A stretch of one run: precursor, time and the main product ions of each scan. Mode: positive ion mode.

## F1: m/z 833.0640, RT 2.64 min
strong (>30%): 293.0118
medium (5-30%): 294.0168 295.0081 563.0393
weak (<5%): 565.0333

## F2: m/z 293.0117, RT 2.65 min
strong (>30%): 293.0117
medium (5-30%): 84.0818 85.1008 86.0963 88.0198 99.0447 116.0693 130.0615 131.0864 133.0027 146.0345 148.0702 149.0916 162.0820 186.1808 193.1363 199.9597 200.9985 202.1128 228.0924 234.1073 237.9228 247.0936 251.0272 258.0937 271.1190 275.1086 291.1636

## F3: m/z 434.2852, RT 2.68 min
strong (>30%): 133.0845 415.2529 432.2792
medium (5-30%): 89.0589 177.1109 221.1355 416.2559 417.2581

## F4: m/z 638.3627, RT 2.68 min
strong (>30%): 638.3628
medium (5-30%): 89.0591 130.0853 133.0852 142.9468 157.0875 177.0692 177.1099 201.1202 207.0815 222.0285 269.0334 277.1631 296.1151 314.1737 329.1246 330.1530 365.2210 407.2103 459.2738 461.2942 481.2615 500.1740 525.2890 540.7419 599.5930 603.0474 619.2689

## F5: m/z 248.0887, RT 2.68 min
strong (>30%): 248.0864
medium (5-30%): 86.0964 113.0577 124.0859 129.0997 132.0972 145.0971 147.0784 155.0105 161.0456 189.1165 192.0522 193.0685 202.0738 202.9613 205.0570 222.0740 227.0468
weak (<5%): 204.8560

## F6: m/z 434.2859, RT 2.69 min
strong (>30%): 133.0845 415.2530 432.2802
medium (5-30%): 89.0587 177.1110 221.1369 416.2563 417.2590

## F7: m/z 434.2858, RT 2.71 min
strong (>30%): 133.0845 415.2532 432.2802
medium (5-30%): 89.0586 177.1107 221.1369 416.2568 417.2579

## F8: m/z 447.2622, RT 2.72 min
strong (>30%): 429.2318
medium (5-30%): 89.0589 103.0374 131.0672 133.0846 147.0628 177.1101 191.0898 221.1364 235.1189 383.2245 430.2383 431.2367 447.2610
weak (<5%): 163.0945 411.2194

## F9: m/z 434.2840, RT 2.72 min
strong (>30%): 89.0587 133.0843 415.2531 432.2794
medium (5-30%): 177.1106 221.1370 416.2552
weak (<5%): 417.2635

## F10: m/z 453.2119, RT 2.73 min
strong (>30%): 451.2141
medium (5-30%): 393.2094 453.2126

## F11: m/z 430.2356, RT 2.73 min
strong (>30%): 89.0585 133.0844 415.2534
medium (5-30%): 177.1102 221.1381 416.2556

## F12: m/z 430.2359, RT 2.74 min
strong (>30%): 89.0588 133.0846 415.2534
medium (5-30%): 103.0371 134.0894 175.0953 177.1094 221.1374 265.1620 327.2003 371.2264 416.2589

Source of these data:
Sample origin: Homo sapiens
Acquired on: maXis
Study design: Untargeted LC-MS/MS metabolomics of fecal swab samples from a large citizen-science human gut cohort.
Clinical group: unhealthy (not otherwise specified)
Material: feces
Extract: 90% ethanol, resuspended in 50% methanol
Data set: AmericanGut3K dataset
Repository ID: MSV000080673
